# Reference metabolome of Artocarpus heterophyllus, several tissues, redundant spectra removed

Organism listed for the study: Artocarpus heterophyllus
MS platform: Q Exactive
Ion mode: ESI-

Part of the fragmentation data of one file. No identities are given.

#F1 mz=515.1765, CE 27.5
59.013=7.30 71.013=4.60 73.028=2.10 89.023=2.00
96.959=2.80 99.008=5.80 101.023=3.00 113.023=3.90
135.044=2.60 146.036=45.19 161.060=16.89 164.047=32.69
165.054=2.60 179.071=100.00 180.075=4.60 191.056=2.50
196.038=2.70 473.167=13.70 486.163=2.00 515.177=9.90

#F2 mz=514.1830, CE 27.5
59.013=9.00 71.012=6.50 99.007=4.40 113.023=4.10
122.060=14.00 123.032=8.00 124.040=5.60 138.055=27.71
146.036=47.71 146.060=7.20 161.060=14.79 164.047=34.59
179.071=100.00 184.062=5.00 221.045=4.00 257.129=5.10
269.129=17.50 287.140=5.10 408.193=4.70 452.183=13.40
470.193=25.81 473.167=14.90

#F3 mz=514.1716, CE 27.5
59.013=8.30 71.013=3.70 93.033=6.50 94.029=8.40
95.013=18.90 101.023=3.30 108.021=7.10 123.008=83.50
125.024=5.10 137.023=5.10 143.049=8.10 159.044=3.40
171.044=29.10 187.040=8.20 191.056=3.50 215.034=30.20
216.042=11.70 351.111=100.00 352.118=53.91 353.123=4.20
394.129=12.70 514.170=6.40

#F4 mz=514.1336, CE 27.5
59.013=33.79 71.013=38.60 73.028=13.20 78.958=18.70
85.028=23.40 89.023=27.29 93.034=45.61 96.959=15.60
96.968=21.30 101.023=10.70 111.044=15.30 113.023=23.71
130.050=25.81 135.044=35.21 137.023=15.41 172.061=100.00
173.045=73.39 179.034=31.10 179.055=14.10 191.056=53.32
341.110=66.99 377.085=56.10

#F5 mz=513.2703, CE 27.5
59.013=74.22 71.013=71.00 73.028=22.40 83.013=7.10
85.028=14.10 89.023=70.41 99.008=19.20 101.023=46.70
113.023=22.40 119.034=16.50 125.024=7.20 131.034=10.90
137.024=6.30 143.034=4.80 149.045=21.20 161.044=16.89
165.018=4.90 191.055=10.10 209.118=4.70 211.134=6.20
381.228=22.90 513.271=100.00

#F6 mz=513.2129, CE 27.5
93.033=7.50 107.049=4.00 119.049=100.00 120.053=3.10
189.091=72.31 190.095=3.60 203.107=24.69 215.107=2.00
309.150=33.40 310.153=2.60

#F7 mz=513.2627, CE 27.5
59.013=100.00 77.996=44.48 78.957=76.17 231.096=48.41
362.924=50.29

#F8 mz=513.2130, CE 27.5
93.033=2.10 107.049=3.50 119.049=100.00 120.053=3.00
189.091=77.29 190.095=3.80 203.107=7.70 309.150=26.61
310.153=2.40

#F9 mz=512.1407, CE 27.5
57.033=28.10 59.012=63.82 71.013=34.20 73.028=22.80
83.013=9.00 85.028=7.10 89.023=32.30 99.044=30.30
101.023=42.90 113.023=20.30 119.034=15.91 123.044=12.00
125.024=8.70 143.034=8.10 144.045=100.00 161.045=59.52
179.055=21.80 188.035=9.90 263.078=15.91 323.097=8.10
368.098=21.59 512.142=5.70

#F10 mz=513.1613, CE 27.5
59.013=12.60 71.013=6.80 73.028=4.00 85.028=2.90
89.023=2.10 99.008=5.80 101.023=4.50 113.023=5.50
161.024=7.60 162.031=78.22 163.035=3.70 177.055=100.00
178.058=5.30 471.152=13.31 513.162=11.70

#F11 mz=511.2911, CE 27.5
59.012=4.30 71.013=3.10 81.033=2.50 83.049=7.70
123.081=3.10 125.096=4.90 135.081=2.60 163.112=5.10
165.127=3.20 171.102=45.41 209.118=100.00 210.121=4.10
211.133=4.00 227.128=19.90 247.134=12.90 265.144=3.50
401.233=4.70 419.242=3.30 449.255=4.20 475.270=5.60
493.280=3.80 511.290=6.10

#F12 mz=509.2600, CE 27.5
59.013=14.79 71.013=13.20 73.028=6.30 83.012=2.20
85.028=7.00 87.044=100.00 89.023=3.70 99.008=4.80
101.023=7.10 113.023=5.30 161.045=3.60 217.108=4.00
341.233=2.40 377.217=3.70 509.260=41.99

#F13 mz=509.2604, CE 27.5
59.013=8.10 71.013=10.00 73.028=4.70 85.028=4.50
87.044=100.00 89.023=2.70 99.008=3.30 101.023=5.40
113.023=2.60 377.217=2.80 421.208=2.80 509.258=28.71

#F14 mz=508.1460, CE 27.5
59.013=14.29 71.013=5.50 73.028=4.30 75.008=3.10
96.959=2.60 101.023=3.70 108.044=3.30 123.044=15.91
137.023=43.41 151.003=6.30 151.039=40.99 152.035=5.10
152.047=37.60 167.071=4.10 178.026=3.20 193.050=3.00
196.037=100.00 197.041=4.30 211.061=63.18 212.064=3.60
493.122=10.30 508.147=31.91

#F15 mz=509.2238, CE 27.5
57.033=7.40 59.013=100.00 61.987=46.41 71.013=33.20
72.992=6.70 73.028=20.10 83.012=5.20 85.028=21.30
89.023=5.30 99.008=10.40 101.023=23.60 113.023=12.81
135.044=6.40 161.045=11.40 209.118=5.00 213.148=6.00
268.199=6.00 291.180=9.90 377.254=6.60 389.666=6.60
423.224=16.60 465.232=40.09

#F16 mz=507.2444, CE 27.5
59.013=30.20 71.013=12.60 73.028=4.00 85.028=5.60
89.023=5.80 101.023=9.90 113.023=7.30 161.045=4.80
171.081=31.49 172.085=2.00 183.138=5.40 211.133=100.00
212.137=5.50 253.092=16.00 447.222=4.00 465.176=3.00

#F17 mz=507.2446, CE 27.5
59.013=100.00 69.894=2.20 71.013=24.40 73.028=33.69
83.013=8.20 85.028=4.30 89.023=7.70 101.023=29.00
113.023=12.70 119.034=4.60 131.034=2.60 143.034=3.20
149.045=4.40 151.003=2.10 151.040=2.40 161.045=12.40
196.037=4.00 211.061=2.10 221.067=3.60 387.201=4.80
405.214=3.10 447.222=4.50

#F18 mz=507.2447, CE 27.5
59.013=100.00 71.013=10.20 73.028=2.70 85.028=4.60
89.023=4.50 101.023=6.30 113.023=6.70 153.091=3.70
161.045=5.20 225.149=2.90 243.160=17.20 387.202=36.89
388.204=5.10 405.213=11.70 447.222=11.70 465.236=2.40
500.087=2.00 503.587=2.00

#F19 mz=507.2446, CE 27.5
59.013=17.40 71.013=4.40 85.028=2.20 89.023=2.70
101.023=4.10 113.023=2.60 183.138=5.70 211.133=100.00
212.137=5.80 253.093=12.60 447.226=2.30

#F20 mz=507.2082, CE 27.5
59.013=100.00 71.012=55.52 73.028=19.49 83.013=10.10
85.028=18.40 89.023=23.40 99.008=22.71 101.023=23.60
113.023=15.41 161.045=7.00 191.055=11.40 238.758=6.30
243.048=5.40 289.166=9.50 378.947=5.50 421.208=19.60
463.219=25.20

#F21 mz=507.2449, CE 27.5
59.013=100.00 71.013=20.20 73.028=5.90 83.013=2.60
85.028=8.00 89.023=9.10 95.013=3.60 97.028=8.60
101.023=11.40 113.023=16.70 119.034=3.80 137.023=3.60
161.045=13.40 220.074=2.90 244.075=2.80 285.078=3.20
303.087=36.30 304.092=2.90 327.087=3.70 387.202=19.49
405.213=3.60 447.224=4.60

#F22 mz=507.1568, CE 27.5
87.008=25.39 96.959=10.10 105.018=25.71 147.029=3.60
165.040=100.00 167.797=2.90 232.189=3.50 235.768=3.30
270.705=3.10 466.150=3.00

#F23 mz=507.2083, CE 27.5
57.033=6.57 59.013=100.00 71.013=44.16 73.028=23.49
83.013=7.97 85.028=17.35 89.023=18.96 99.008=23.49
101.023=21.76 107.049=23.05 113.023=15.62 145.029=6.14
149.044=8.40 161.044=10.02 191.055=16.81 213.092=12.28
289.166=6.25 309.207=10.45 327.219=17.24 345.229=22.74
463.216=7.76 465.176=7.65

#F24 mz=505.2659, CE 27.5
55.017=4.30 57.033=4.60 59.013=40.70 71.013=61.28
72.992=2.20 73.028=26.10 83.013=6.90 85.028=28.91
89.023=15.41 95.013=5.00 99.008=24.19 101.023=37.11
113.023=22.40 119.034=3.60 149.045=5.10 159.029=3.30
161.045=19.70 191.056=6.80 211.169=2.80 373.223=23.21
417.209=2.20 505.266=100.00

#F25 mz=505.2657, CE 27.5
59.013=100.00 71.013=56.30 72.992=3.50 73.028=33.40
83.013=6.90 85.028=17.20 89.023=45.19 95.013=3.60
99.008=92.58 101.023=32.01 113.023=28.49 119.034=6.60
125.023=5.80 131.034=11.40 143.034=5.00 149.045=33.91
161.045=20.30 191.055=42.09 203.056=14.79 373.225=15.00
463.217=11.20 505.271=49.29

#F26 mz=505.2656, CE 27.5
58.005=2.30 59.013=53.32 71.013=39.99 72.992=3.40
73.028=9.50 83.013=5.00 85.028=12.20 89.023=29.10
95.013=3.20 99.008=14.29 101.023=24.80 113.023=16.89
119.034=10.20 125.024=2.60 135.044=3.50 161.045=9.70
169.065=3.60 191.055=3.10 273.113=3.20 343.155=5.50
373.223=20.20 505.266=100.00

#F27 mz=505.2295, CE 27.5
59.013=100.00 71.013=50.59 73.028=23.30 75.007=10.00
85.028=24.30 89.023=39.99 95.012=8.00 99.008=17.50
101.023=25.20 113.023=42.99 131.034=10.40 149.045=24.40
151.003=8.70 161.045=19.30 191.055=7.70 243.029=11.00
255.030=30.59 271.025=62.60 300.027=89.21 301.035=41.09
373.223=12.20 463.218=15.70

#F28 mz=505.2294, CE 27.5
59.013=99.32 71.013=49.10 73.028=32.91 83.013=6.00
85.028=13.50 89.023=39.31 99.008=100.00 101.023=21.80
109.028=3.60 113.023=22.50 119.034=4.80 125.023=8.00
131.034=10.90 143.035=4.70 149.045=31.10 155.034=3.40
161.045=9.30 191.055=39.11 203.055=13.79 233.066=4.80
301.035=8.00 463.219=14.10

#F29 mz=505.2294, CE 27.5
59.013=100.00 71.013=44.09 73.028=28.71 83.013=4.30
85.028=11.50 89.023=37.21 95.013=3.10 99.008=86.62
101.023=20.50 113.023=20.20 119.034=5.00 125.024=4.20
131.034=11.50 143.034=4.70 149.045=28.49 155.034=3.90
161.045=11.00 191.055=37.99 203.056=14.60 233.066=4.30
463.218=9.80 505.226=10.40

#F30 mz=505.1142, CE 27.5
121.028=100.00 122.032=3.40 179.071=6.40 181.065=3.20
197.060=2.80 225.056=2.50 313.072=5.60 417.098=11.30
423.217=5.90 505.115=7.10

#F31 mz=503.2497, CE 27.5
59.013=100.00 71.013=28.39 73.028=15.60 83.013=6.30
85.028=10.30 88.039=8.40 89.023=11.00 99.007=12.00
101.023=17.80 113.024=14.79 119.049=25.20 132.029=29.49
135.044=13.70 148.052=13.60 149.056=12.30 150.057=7.30
161.045=7.10 163.076=15.20 164.079=11.00 165.081=9.10
341.140=25.49 461.184=5.90

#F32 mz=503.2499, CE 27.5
59.013=99.12 71.013=44.09 73.028=11.90 85.028=12.70
89.023=20.00 99.008=12.20 101.023=27.39 105.070=12.20
113.024=15.91 119.049=18.80 121.028=19.90 123.044=12.50
135.044=100.00 147.044=14.29 149.060=46.51 161.045=11.00
201.091=38.70 205.087=34.50 219.102=45.70 341.139=44.31
371.209=13.40 503.252=30.20

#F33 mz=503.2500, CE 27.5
59.013=100.00 71.013=19.30 73.028=7.60 83.013=3.10
85.028=8.60 87.008=3.10 89.023=6.10 99.007=4.10
101.023=16.00 113.023=9.10 135.044=7.30 161.044=4.40
166.050=8.40 167.054=4.50 205.086=6.30 235.098=2.60
341.139=7.10 401.219=4.90 443.228=3.50 461.243=3.20
485.238=4.50 503.251=87.01

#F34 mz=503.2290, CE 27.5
59.013=16.10 83.049=2.70 93.033=6.30 106.041=12.70
107.049=3.30 111.007=3.10 119.049=5.70 121.065=2.60
147.081=7.00 149.060=100.00 149.096=32.10 150.063=4.30
175.112=35.11 281.155=10.20 299.165=27.71 300.168=2.80

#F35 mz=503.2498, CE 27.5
59.013=100.00 69.923=2.60 71.013=21.50 73.028=11.30
83.013=4.30 85.028=8.50 87.008=2.30 89.023=9.80
95.012=2.40 99.008=5.00 101.023=17.00 113.023=9.90
119.034=3.50 132.029=4.40 161.045=6.00 341.138=2.50
371.207=5.80 401.218=2.70 443.228=2.50 461.242=2.50
485.238=4.90 503.250=97.22

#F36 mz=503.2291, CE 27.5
59.013=100.00 71.013=52.98 73.028=55.52 83.013=16.20
85.028=12.20 89.023=18.60 95.013=3.20 99.007=3.40
101.023=50.20 113.023=27.10 119.034=7.60 119.049=12.30
131.034=4.20 135.044=24.90 143.034=4.70 149.045=4.10
161.045=8.60 281.155=8.20 341.139=7.90 443.208=8.90
461.218=18.10 503.231=6.90

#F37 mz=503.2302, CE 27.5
59.013=100.00 71.013=49.19 73.028=20.10 83.013=8.30
85.028=16.50 89.023=17.40 95.013=5.40 101.023=29.10
113.023=28.91 119.034=6.20 119.049=24.69 135.044=4.70
161.045=6.80 205.087=7.40 235.097=7.10 281.155=11.90
299.165=6.70 341.139=16.70 443.207=36.89 461.218=65.28
462.220=8.30 503.231=12.10

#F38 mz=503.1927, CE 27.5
59.013=22.30 71.013=6.70 85.028=3.70 89.023=3.70
93.034=5.30 101.023=4.50 113.023=3.80 119.049=15.70
135.044=37.50 163.039=5.20 163.076=6.50 164.047=7.90
175.039=5.20 205.086=100.00 206.090=5.10 217.087=14.20
219.102=2.90 235.097=64.50 236.100=4.30 341.139=86.82
342.142=9.10 503.192=51.51

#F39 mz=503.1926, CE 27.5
59.013=23.10 71.012=10.50 85.028=3.80 89.023=5.20
93.034=5.50 99.007=3.10 101.023=5.30 113.023=4.40
119.049=3.10 135.044=9.80 163.039=6.60 163.075=8.40
164.047=10.10 175.039=5.90 205.087=99.02 206.089=5.40
217.087=20.70 235.097=84.42 236.100=5.60 341.139=100.00
342.144=10.10 503.191=69.68

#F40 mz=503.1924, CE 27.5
59.013=74.90 71.013=29.20 73.028=9.10 85.028=12.50
89.023=16.70 99.008=7.30 101.023=19.30 109.028=8.60
113.023=13.10 119.049=10.50 121.028=9.40 135.044=62.60
151.039=8.60 164.047=8.00 175.039=9.20 205.086=100.00
217.087=19.49 219.103=9.50 235.097=81.01 341.139=97.41
342.143=8.40 503.191=64.79

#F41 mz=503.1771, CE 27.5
59.013=8.70 71.013=5.80 85.028=3.60 89.023=3.20
101.023=3.40 113.023=2.90 121.028=7.70 147.044=4.40
149.023=56.98 150.027=2.60 164.047=54.79 165.050=2.20
175.003=5.10 179.071=7.30 190.027=10.80 205.050=8.10
223.061=100.00 224.064=6.20 503.177=5.50

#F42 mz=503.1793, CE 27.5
59.013=13.50 71.013=8.10 78.958=14.90 79.956=3.60
85.028=2.50 87.008=5.50 89.023=11.90 96.959=100.00
96.968=24.00 98.024=19.49 99.007=2.70 101.023=6.80
113.023=4.20 119.034=4.20 134.036=17.40 149.060=2.80
178.026=3.50 179.034=2.50 193.050=16.39 209.045=3.20
209.081=2.80 309.083=10.70

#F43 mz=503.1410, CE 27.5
59.013=72.22 69.033=13.90 71.013=38.79 73.028=11.20
85.028=26.10 87.008=14.20 89.023=16.39 95.013=8.10
99.008=21.90 101.023=17.40 113.023=31.69 123.044=29.39
125.023=22.50 135.008=36.89 149.024=7.80 149.045=8.60
166.026=36.30 167.034=100.00 443.118=24.69 459.150=8.80
461.130=23.21 503.137=21.30

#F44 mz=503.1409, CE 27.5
59.013=100.00 71.013=63.82 73.028=25.49 74.024=13.70
85.028=19.30 89.023=64.11 96.959=12.00 99.008=70.12
101.023=23.21 113.023=15.10 116.034=14.40 116.928=12.20
131.034=16.70 149.024=18.99 149.044=55.52 164.047=16.80
165.054=15.70 190.026=13.79 191.056=44.90 203.055=18.20
205.049=10.30 223.061=32.20

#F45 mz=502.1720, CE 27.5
59.013=7.30 71.013=8.10 73.028=2.20 88.039=30.69
89.023=2.90 99.008=2.90 101.023=2.60 109.029=2.60
114.019=2.90 115.003=10.00 123.044=2.50 132.029=100.00
369.134=5.70

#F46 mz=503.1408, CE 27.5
59.013=37.11 71.013=27.00 78.958=8.10 87.008=22.30
89.023=32.79 96.959=78.61 96.968=16.50 98.024=12.10
101.023=18.90 113.023=12.70 119.034=18.99 129.018=9.60
134.036=79.30 149.060=10.10 178.026=12.40 179.056=11.50
193.050=100.00 194.056=9.20 209.082=12.90 309.083=65.09
327.094=7.70 503.147=8.10

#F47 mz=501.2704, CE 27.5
59.013=100.00 70.915=2.00 71.013=6.60 73.028=3.60
85.028=3.20 89.023=4.40 101.023=7.20 113.023=3.20
119.034=2.30 161.045=2.70 179.056=2.40 399.239=4.50

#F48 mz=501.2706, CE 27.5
59.013=100.00 71.013=7.80 85.028=2.40 89.023=4.50
101.023=4.20 113.023=3.00 119.034=2.20 119.049=2.00
121.028=7.80 165.091=2.00

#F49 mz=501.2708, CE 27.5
59.013=100.00 71.013=3.30 89.023=2.70 101.023=2.50
119.049=6.90 321.113=5.40

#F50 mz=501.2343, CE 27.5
59.013=100.00 71.013=25.90 73.028=9.10 85.028=10.20
89.023=10.90 99.008=5.70 101.023=16.50 111.008=7.30
113.023=12.40 115.920=7.40 116.928=28.91 119.034=6.00
119.049=5.70 121.028=19.60 207.081=6.40 253.181=10.30
297.150=8.40 339.121=8.10 397.222=5.30 415.232=14.20
457.244=30.59 501.227=11.40

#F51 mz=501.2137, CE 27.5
59.013=94.92 71.013=30.49 73.028=10.70 85.028=13.90
89.023=18.10 101.023=20.00 109.028=28.20 113.023=16.20
119.049=52.59 123.044=16.10 125.023=20.90 135.044=16.00
137.023=17.50 151.040=10.40 161.060=10.60 203.071=15.50
205.050=16.80 245.082=23.80 289.072=100.00 339.124=54.20
457.184=12.20 501.215=51.81

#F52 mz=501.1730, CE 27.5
59.013=10.30 71.013=14.20 73.028=4.30 85.028=6.40
87.008=2.50 89.023=2.70 96.959=13.50 101.023=7.70
113.023=4.90 131.034=3.40 161.044=4.80 176.058=8.50
177.066=25.49 191.055=3.50 191.082=24.10 203.082=2.90
205.061=49.10 219.077=37.79 221.068=2.50 321.110=2.50
339.120=18.10 501.173=100.00

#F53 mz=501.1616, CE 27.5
59.013=100.00 71.012=39.89 73.028=27.39 83.013=7.50
85.028=27.81 88.039=8.40 89.023=32.30 96.959=8.10
99.008=48.00 101.023=18.70 113.023=18.01 125.023=7.50
131.034=8.80 132.029=42.21 149.045=25.10 161.045=15.30
165.054=7.10 177.019=59.52 191.055=25.81 203.056=9.80
233.045=9.50 339.074=16.70

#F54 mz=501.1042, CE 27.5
57.033=10.80 59.013=15.30 71.013=9.70 73.028=2.70
75.008=4.80 83.013=2.80 84.020=2.90 85.028=100.00
89.023=4.20 96.959=2.80 101.023=2.60 111.008=2.80
119.049=14.10 129.019=12.81 145.029=6.30 147.029=21.00
163.039=13.10 165.091=2.70 191.019=41.21 191.056=3.00
209.030=27.20 355.066=11.10

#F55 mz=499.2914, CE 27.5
59.013=100.00 71.012=4.00 89.023=2.20 101.023=3.10
113.023=4.40 277.217=73.00 278.221=6.60

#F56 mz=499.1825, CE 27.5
55.018=2.50 59.013=40.60 71.012=16.50 73.028=7.80
83.013=2.80 85.028=21.40 95.013=3.80 99.008=7.60
101.023=8.10 113.023=22.09 129.018=2.80 139.039=2.60
143.035=3.30 148.052=100.00 149.056=4.70 161.045=11.10
163.076=98.29 164.080=5.00 275.079=3.10 439.163=7.00
457.172=37.11 458.175=3.90

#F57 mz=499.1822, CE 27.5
59.013=11.00 71.013=8.50 73.028=5.40 85.028=2.40
89.023=2.40 99.008=5.50 101.023=4.10 113.023=5.90
121.029=3.40 148.052=92.09 149.056=3.80 161.045=4.20
163.076=100.00 164.079=4.20 457.171=16.50 499.182=13.20

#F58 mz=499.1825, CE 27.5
59.013=7.70 71.013=5.00 73.028=3.80 99.008=5.00
101.023=2.80 113.023=4.80 148.052=97.51 149.055=4.40
163.076=100.00 164.079=4.80 457.172=15.30 458.175=2.20
499.182=12.70

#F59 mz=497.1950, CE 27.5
59.013=100.00 61.987=7.80 71.012=22.09 73.028=14.00
78.958=18.51 83.049=6.70 89.023=15.91 101.023=13.50
109.028=7.90 113.022=8.60 149.060=7.60 152.995=13.60
161.045=6.30 275.166=25.49 304.217=7.10 336.842=6.90
453.322=10.10

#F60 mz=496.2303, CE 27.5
59.013=100.00 61.987=2.80 71.013=10.10 73.028=4.60
85.028=6.30 87.044=2.50 92.049=47.80 99.007=2.40
101.023=5.20 103.039=17.10 104.042=2.80 113.023=8.10
114.055=2.80 137.023=3.80 161.045=2.90 173.129=10.30
177.103=5.80 232.119=2.30 317.172=20.00 335.094=3.90
335.181=5.80 377.194=2.40

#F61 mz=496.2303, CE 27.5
59.013=100.00 71.013=11.50 73.028=3.60 85.028=6.70
88.076=4.40 89.023=3.50 92.049=80.32 101.023=6.80
113.023=7.40 114.055=4.60 161.045=4.00 173.129=14.10
177.103=14.40 232.118=2.20 250.129=2.70 317.172=29.10
318.175=2.50 335.183=15.60 377.193=3.60

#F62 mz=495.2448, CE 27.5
59.013=100.00 71.013=37.89 73.028=23.10 83.012=7.30
85.028=14.90 89.023=20.90 96.959=7.10 99.008=32.50
101.023=28.39 113.023=21.00 149.044=7.00 161.044=7.70
191.055=9.70 304.119=8.70 321.192=16.20 322.129=11.80
364.140=8.60 392.199=7.00 436.188=33.20 453.234=33.40
454.175=14.00 495.247=24.40

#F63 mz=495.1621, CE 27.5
59.013=26.39 71.013=13.70 73.028=2.20 85.028=4.40
89.023=9.00 101.023=8.70 108.044=10.40 113.023=4.80
119.034=3.90 136.076=16.89 147.032=2.00 162.055=5.90
166.050=2.50 169.123=2.00 213.066=2.30 238.074=2.40
253.098=4.70 271.109=100.00 272.112=7.50 321.192=2.60
453.235=4.10 495.162=3.40
